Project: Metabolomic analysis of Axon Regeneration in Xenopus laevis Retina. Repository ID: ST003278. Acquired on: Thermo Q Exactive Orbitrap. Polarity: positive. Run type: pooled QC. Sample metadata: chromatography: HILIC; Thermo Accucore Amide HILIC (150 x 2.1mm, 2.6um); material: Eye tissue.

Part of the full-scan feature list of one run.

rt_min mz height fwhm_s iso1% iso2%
10.99 144.9819 1.4e5 4 3 43
10.99 313.1977 1.3e5 5 19 1
10.99 203.2226 1.0e5 3 11 -
10.99 284.3304 7.1e4 4 18 -
10.99 217.1042 4.9e4 4 8 -
10.99 255.1560 4.3e4 2 15 -
11.10 144.9819 1.5e5 4 - -
11.10 203.2227 8.5e4 3 10 -
11.10 111.0918 5.9e4 3 6 -
11.10 284.3305 5.0e4 4 18 -
11.10 79.9902 3.9e4 3 - -
11.10 255.1561 3.8e4 3 - -
11.17 113.1074 8.7e4 3 - -
11.21 273.1665 2.9e5 5 12 1
11.21 203.2227 2.0e5 3 10 -
11.21 146.9800 1.1e5 3 4 -
11.21 284.3305 9.8e4 3 20 -
11.21 104.1072 9.3e4 5 - -
11.21 208.0389 7.8e4 3 8 -
11.21 217.1042 7.5e4 3 8 -
11.21 255.1560 7.0e4 2 - -
11.21 215.1250 5.7e4 2 - -
11.21 111.0918 5.5e4 2 - -
11.21 167.0125 4.6e4 2 - -
11.21 261.1303 3.9e4 5 - -
11.21 203.1751 3.6e4 3 - -
11.25 74.0970 1.7e5 7 - -
11.25 113.1074 1.4e5 3 - -
11.33 102.0915 3.5e5 2 5 -
11.33 113.1074 3.2e5 5 6 -
11.33 144.9818 2.0e5 4 - -
11.33 83.0608 1.2e5 3 - -
11.33 111.0918 9.4e4 7 - -
11.33 102.1280 5.5e4 3 - -
11.33 97.0763 4.7e4 3 - -
11.33 75.1003 3.6e4 3 - -
11.34 144.9819 2.9e5 7 - -
11.34 273.1665 2.6e5 9 14 -
11.34 313.1977 1.1e5 10 17 -
11.34 208.0389 1.0e5 2 8 -
11.34 203.2226 8.5e4 5 11 -
11.34 255.1560 7.5e4 3 11 -
11.34 284.3304 6.9e4 4 22 -
11.34 196.2056 6.2e4 11 12 -
11.34 167.0125 5.8e4 2 - -
11.34 215.1250 4.8e4 3 9 -
11.34 227.0334 3.9e4 2 9 -
11.36 104.1072 1.6e5 3 - -
11.38 104.1072 4.8e5 6 - -
11.38 102.0916 2.1e5 3 - -
11.41 331.2082 1.3e5 10 16 1
11.42 104.1072 8.0e4 2 - -
11.43 105.0425 5.3e5 5 7 -
11.43 113.1074 2.8e5 5 - -
11.43 217.1042 5.8e4 4 - -
11.45 83.0609 1.4e5 2 4 -
11.45 111.0918 8.3e4 3 7 -
11.45 86.0969 6.5e4 3 5 -
11.45 79.9902 6.2e4 2 - -
11.45 102.1280 5.5e4 3 6 -
11.45 208.0389 5.4e4 2 - -
11.45 97.0763 5.0e4 3 - -
11.45 279.0926 3.5e4 6 19 -
11.46 144.9819 2.6e5 4 5 51
11.51 144.9819 2.6e5 4 - -
11.51 102.0916 1.8e5 3 4 -
11.51 146.9801 1.3e5 3 - -
11.51 83.0609 1.1e5 2 - -
11.51 111.0918 7.5e4 3 - -
11.51 208.0390 4.7e4 3 - -
11.51 102.1280 4.4e4 2 - -
11.51 217.1043 4.0e4 4 - -
11.51 79.9902 3.6e4 2 - -
11.51 255.1561 3.5e4 3 13 -
11.59 86.0969 6.4e4 2 - -
11.60 113.1075 2.4e5 2 - -
11.60 83.0609 1.3e5 2 - -
11.60 79.9902 6.1e4 2 - -
11.60 102.1280 5.2e4 3 - -
11.60 97.0764 3.9e4 2 - -
11.60 105.1106 3.7e4 2 - -
11.60 75.1004 3.5e4 3 - -
11.64 144.9819 3.9e5 2 4 46
11.65 113.1074 5.1e5 3 6 -
11.65 273.1665 3.1e5 6 11 1
11.65 83.0608 1.9e5 3 4 -
11.65 86.0968 1.5e5 3 5 -
11.65 284.3304 1.5e5 4 - -
11.65 111.0918 1.4e5 3 6 -
11.65 79.9902 1.0e5 2 - -
11.65 279.0927 1.0e5 6 18 -
11.65 105.1105 9.9e4 3 - -
11.65 313.1977 9.9e4 6 16 -
11.65 97.0763 8.6e4 3 - -
11.65 75.1003 7.7e4 3 - -
11.65 217.1042 7.4e4 6 11 -
11.65 352.1815 6.8e4 3 27 -
11.65 337.1454 6.5e4 3 25 -
11.65 74.0718 5.7e4 3 - -
11.65 208.0389 5.6e4 6 - -
11.65 255.1561 5.4e4 6 11 -
11.65 215.1250 5.2e4 5 9 -
11.65 203.1750 5.1e4 4 - -
11.65 324.1503 5.0e4 3 17 -
11.65 95.0607 4.9e4 4 - -
11.65 106.0458 4.8e4 3 - -
11.65 125.1073 4.6e4 6 - -
11.65 103.0949 3.9e4 3 - -
11.65 130.1589 3.6e4 6 12 -
11.65 81.0452 3.5e4 3 - -
11.65 88.1125 3.5e4 3 - -
11.65 261.1303 3.5e4 6 - -
11.68 74.0970 2.0e5 5 - -
11.76 74.0970 2.4e5 5 - -
11.76 104.1072 2.0e5 8 - -
11.77 273.1666 3.6e5 3 12 1
11.77 144.9819 1.5e5 3 - -
11.77 313.1977 1.2e5 3 14 -
11.77 331.2083 9.5e4 6 - -
11.77 217.1042 8.2e4 3 9 -
11.77 111.0918 8.1e4 3 7 -
11.77 255.1561 7.7e4 3 13 -
11.77 208.0389 7.4e4 3 - -
11.77 125.1073 7.1e4 3 7 -
11.77 337.1456 7.1e4 3 19 -
11.77 146.9801 6.6e4 14 - -
11.77 215.1250 5.6e4 3 9 -
11.77 130.1589 4.7e4 5 - -
11.77 261.1303 4.4e4 3 11 -
11.77 203.1751 3.9e4 3 10 -
11.77 226.9510 3.7e4 3 - -
11.82 105.0425 2.1e5 3 - -
11.82 102.0916 1.3e5 4 - -
11.85 104.1072 3.3e5 5 - -
11.87 104.1072 2.1e5 5 - -
11.90 102.0916 2.7e5 3 - -
11.90 83.0609 1.2e5 3 - -
11.90 102.1280 5.8e4 3 - -
11.90 79.9902 4.0e4 3 - -
11.90 255.1561 4.0e4 3 - -
11.90 75.1003 3.6e4 3 - -
11.92 104.1072 2.1e5 2 - -
11.95 113.1074 2.5e5 2 - -
11.95 86.0969 1.2e5 4 - -
11.96 102.1280 1.0e5 4 - -
12.00 86.0968 2.9e5 3 5 -
12.00 105.1105 1.8e5 3 4 -
12.00 111.0918 1.3e5 8 7 -
12.00 95.0607 8.7e4 5 - -
12.00 97.0763 7.6e4 5 6 -
12.00 88.1125 6.1e4 5 - -
12.00 103.0949 4.4e4 3 7 -
12.00 81.0452 3.7e4 8 - -
12.04 273.1665 2.5e5 6 12 -
12.04 83.0608 2.0e5 7 5 -
12.04 102.1280 1.4e5 5 - -
12.04 313.1977 8.5e4 8 15 -
12.04 79.9902 7.3e4 8 - -
12.04 217.1042 5.5e4 8 - -
12.04 208.0389 5.0e4 7 - -
12.04 125.1073 4.9e4 9 - -
12.04 255.1560 4.2e4 8 - -
12.06 113.1074 2.5e5 5 - -
12.06 279.0926 1.8e5 6 19 2
12.06 144.9819 1.4e5 9 - -
12.06 352.1816 1.3e5 6 24 -
12.06 337.1455 6.9e4 6 20 -
12.06 324.1503 6.6e4 6 23 -
12.06 215.1250 4.8e4 6 - -
12.06 296.2424 4.4e4 6 15 -
12.11 86.0969 1.5e5 3 5 -
12.11 83.0609 1.3e5 3 - -
12.11 102.1280 1.0e5 3 - -
12.11 105.1106 9.3e4 3 - -
12.11 79.9902 6.1e4 2 - -
12.11 88.1125 4.0e4 3 - -
12.11 97.0764 3.5e4 3 - -
12.12 144.9822 4.2e4 7 - -
12.15 104.1072 5.1e5 3 - -
12.16 331.2084 9.7e4 4 - -
12.16 125.1073 6.8e4 4 - -
12.16 215.1251 6.7e4 3 8 -
12.16 255.1561 6.7e4 4 13 -
12.16 182.1901 6.4e4 8 - -
12.16 208.0390 5.8e4 4 - -
12.16 226.9510 3.9e4 3 - -
12.16 250.2008 3.5e4 4 14 -
12.22 86.0969 2.8e5 3 6 -
12.22 83.0609 2.0e5 3 5 -
12.22 102.1280 1.4e5 2 - -
12.22 75.1004 9.7e4 3 - -
12.22 88.1125 6.9e4 3 - -
12.22 95.0608 6.7e4 3 - -
12.22 79.9902 6.3e4 3 - -
12.22 97.0764 4.8e4 3 - -
12.22 106.0459 4.0e4 4 - -
12.22 74.0719 3.9e4 4 - -
12.22 81.0452 3.6e4 3 - -
12.24 146.9801 1.4e5 5 - -
12.26 113.1075 3.1e5 6 - -
12.26 337.1456 1.0e5 6 22 -
12.26 146.1173 5.9e4 6 - -
12.30 273.1665 5.3e5 2 13 -
12.30 313.1977 1.5e5 3 16 -
12.30 217.1042 1.2e5 2 7 -
12.30 255.1561 8.3e4 2 - -
12.30 215.1250 8.0e4 2 10 -
12.30 261.1303 6.7e4 3 - -
12.30 208.0389 6.4e4 2 8 -
12.30 226.9510 6.0e4 2 - -
12.30 251.1847 5.5e4 3 - -
12.30 305.1563 5.3e4 3 14 -
12.30 271.1510 4.6e4 2 - -
12.30 202.1797 3.7e4 3 10 -
12.32 74.0970 4.9e5 3 - -
12.35 86.0969 2.8e5 5 - -
12.35 83.0609 1.6e5 5 - -
12.35 79.9902 5.3e4 4 - -
12.37 182.1900 2.5e5 3 20 -
12.40 196.2056 4.2e5 6 - -
12.40 278.2320 5.2e4 7 18 -
12.40 336.3100 4.1e4 15 18 -
12.40 324.2373 3.8e4 22 - -
12.41 217.1043 1.5e5 5 - -
12.41 125.1073 1.5e5 15 - -
12.41 337.1456 1.2e5 6 19 -
12.41 222.1696 1.1e5 7 11 -
12.41 250.2007 1.0e5 7 14 -
12.41 215.1250 9.3e4 5 - -
12.41 261.1303 8.9e4 22 - -
12.41 139.1227 7.0e4 22 - -
12.41 271.1510 6.4e4 10 13 -
12.41 255.1561 5.6e4 5 - -
12.41 141.1384 3.7e4 6 - -
12.44 105.0425 3.4e5 11 - -
12.44 111.0918 1.9e5 14 - -
12.44 95.0607 1.2e5 6 - -
12.44 97.0764 9.4e4 7 - -
12.44 278.0665 4.4e4 7 40 -
12.45 83.0609 1.5e5 15 6 -
12.45 197.2090 5.5e4 21 - -
12.49 331.2083 2.5e5 22 16 -
12.49 620.4355 1.3e5 22 37 7
12.49 474.2910 8.5e4 19 40 -
12.49 349.1824 7.6e4 22 - -
12.49 625.3909 7.4e4 18 31 5
12.49 581.3647 7.4e4 19 30 -
12.49 460.2753 7.2e4 19 28 -
12.49 537.3387 6.7e4 21 35 -
12.49 493.3125 5.5e4 19 - -
12.49 437.2348 5.0e4 21 - -
12.49 669.4170 4.4e4 13 42 -
12.49 372.2583 4.4e4 18 19 -
12.49 560.4145 4.2e4 14 35 -
12.49 533.3867 3.8e4 21 18 -
12.49 604.4406 3.6e4 12 37 -
12.54 393.2085 7.0e4 22 - -
12.55 102.1280 5.3e5 14 5 4
12.55 88.1125 4.9e5 3 5 -
12.55 263.0883 4.8e5 12 - -
12.55 144.9819 4.5e5 6 - -
12.55 196.2056 3.9e5 7 - -
12.55 353.1445 3.5e5 22 24 -
12.55 75.1003 2.8e5 14 - -
12.55 103.0950 1.3e5 3 11 27
12.55 114.1278 1.3e5 16 9 -
12.55 100.1124 1.2e5 14 - -
12.55 95.0607 1.1e5 3 - -
12.55 360.3615 1.0e5 17 26 -
12.55 87.1002 1.0e5 3 - -
12.55 305.1563 9.9e4 22 - -
12.55 104.1091 8.0e4 4 - -
12.55 104.1088 7.9e4 4 - -
12.55 708.4878 7.5e4 22 42 -
12.55 81.0452 6.2e4 11 - -
12.55 118.1227 6.2e4 9 - -
12.55 387.0862 5.4e4 22 26 14
12.55 123.0791 5.1e4 4 - -
12.55 90.0917 4.7e4 3 - -
12.55 278.0665 4.2e4 4 32 -
12.55 495.0894 4.2e4 16 32 -
12.55 391.1924 4.0e4 23 - -
12.55 85.0765 3.5e4 6 - -
12.58 296.2425 4.9e5 6 13 -
12.58 130.1589 3.5e5 16 - -
12.58 308.2424 2.8e5 22 15 -
12.58 240.1800 2.4e5 8 11 -
12.58 251.1847 2.2e5 14 13 -
12.58 326.2529 1.9e5 22 16 -
12.58 268.2112 1.7e5 15 - -
12.58 576.4094 1.5e5 22 32 8
12.58 354.2841 1.3e5 21 17 -
12.58 532.3833 1.3e5 22 - -
12.58 284.2061 1.2e5 21 13 -
12.58 300.2010 1.1e5 21 - -
12.58 344.2271 1.1e5 22 14 -
12.58 664.4616 1.1e5 22 33 9
12.58 388.2531 8.9e4 18 18 -
12.58 256.1748 8.6e4 22 12 -
12.58 557.1782 8.2e4 14 40 -
12.58 488.3571 8.0e4 22 32 -
12.58 328.2322 7.3e4 21 - -
12.58 212.1488 6.4e4 15 - -
12.58 350.1660 6.4e4 14 - -
12.58 350.3256 5.9e4 15 22 -
12.58 202.1798 5.8e4 21 11 -
12.58 294.2269 5.7e4 8 15 -
12.58 432.2794 5.5e4 22 21 -
12.58 193.1332 5.1e4 7 - -
12.58 195.1224 4.8e4 8 - -
12.58 291.2158 4.7e4 22 19 -
12.58 322.1348 4.7e4 8 18 -
12.58 364.3412 4.6e4 7 23 -
12.58 277.0771 4.5e4 8 - -
12.58 266.1956 4.5e4 15 - -
12.58 444.3309 4.5e4 21 25 -
12.58 309.2263 4.0e4 22 - -
12.58 254.1956 3.8e4 14 - -
12.58 476.3055 3.7e4 18 - -
12.58 282.2269 3.5e4 14 - -
12.64 602.2360 3.9e4 16 - -
12.68 366.2842 6.5e4 15 22 -
12.69 146.9800 5.8e5 8 5 -
12.69 113.1074 5.6e5 4 - -
12.69 332.3303 4.5e5 16 24 2
12.69 298.3097 3.7e5 8 19 -
12.69 146.1173 3.5e5 5 9 2
12.69 304.2991 3.2e5 8 21 2
12.69 277.1134 3.1e5 17 19 -
12.69 282.3148 3.0e5 8 20 -
12.69 256.2992 2.9e5 8 18 -
12.69 203.1750 2.5e5 8 11 -
12.69 300.3253 2.0e5 8 19 -
12.69 313.1977 1.7e5 23 18 -
12.69 336.2736 1.6e5 16 - -
12.69 132.1018 1.5e5 5 - -
12.69 279.0837 1.4e5 14 18 14
12.69 155.1442 1.4e5 5 - -
12.69 215.1250 1.2e5 10 9 -
12.69 167.1540 9.3e4 5 8 28
12.69 119.1179 8.6e4 4 - -
12.69 371.0914 8.5e4 23 - -
12.69 296.2941 7.8e4 8 22 -
12.69 127.1229 7.7e4 4 - -
12.69 226.9510 6.9e4 5 - -
12.69 116.1071 6.3e4 7 - -
12.69 346.3096 5.9e4 8 - -
12.69 145.9852 5.6e4 8 - -
12.69 155.1540 4.9e4 16 - -
12.69 312.2888 4.4e4 8 20 -
12.69 153.1383 4.3e4 7 - -
12.69 160.1329 4.2e4 5 - -
12.69 342.3359 3.9e4 5 26 -
12.69 330.3147 3.9e4 8 27 -
12.69 280.2993 3.6e4 5 - -
12.69 254.2836 3.6e4 7 - -
12.69 318.2784 3.6e4 8 20 -
12.69 205.1907 3.6e4 10 - -
12.72 173.0781 5.4e4 10 - -
12.80 88.1125 3.1e5 4 5 -
12.80 87.1002 7.0e4 4 - -
12.80 95.0607 6.8e4 4 - -
12.80 104.1092 5.0e4 4 - -
12.84 105.0425 4.6e5 3 5 -
12.85 79.9902 3.6e4 5 - -
12.86 102.1280 2.8e5 6 - -
12.86 353.1849 7.8e4 6 - -
12.90 105.0425 5.6e5 5 - -
12.90 103.0950 4.4e4 3 15 -
12.95 74.0970 6.0e5 6 - -
13.02 102.0916 4.9e5 3 - -
13.02 263.0884 4.7e5 3 19 4
13.02 332.3304 3.6e5 3 25 3
13.02 324.1505 3.4e5 3 21 -
13.02 113.1075 3.2e5 3 8 -
13.02 298.3098 2.9e5 3 20 -
13.02 146.1173 2.7e5 3 7 -
13.02 353.1446 2.6e5 3 25 4
13.02 304.2992 2.6e5 3 21 -
13.02 277.1135 2.3e5 3 18 -
13.02 282.3149 2.3e5 3 18 -
13.02 256.2993 2.2e5 3 18 -
13.02 331.2084 2.0e5 3 15 -
13.02 217.1043 1.7e5 3 10 -
13.02 313.1978 1.4e5 3 20 -
13.02 300.3255 1.4e5 3 21 -
13.02 203.1751 1.4e5 3 11 -
13.02 215.1250 1.3e5 3 9 -
13.02 132.1018 1.3e5 3 7 7
13.02 261.1303 1.2e5 3 - -
13.02 279.0835 1.2e5 3 17 12
13.02 296.2426 1.1e5 3 15 -
13.02 155.1442 1.0e5 3 9 -
13.02 305.1564 1.0e5 3 15 -
13.02 125.1073 9.6e4 3 10 -
13.02 337.1456 9.0e4 3 17 -
13.02 360.3616 8.7e4 3 25 -
13.02 251.1848 8.6e4 3 - -
13.02 226.9510 7.6e4 3 - -
13.02 308.2425 7.1e4 3 15 -
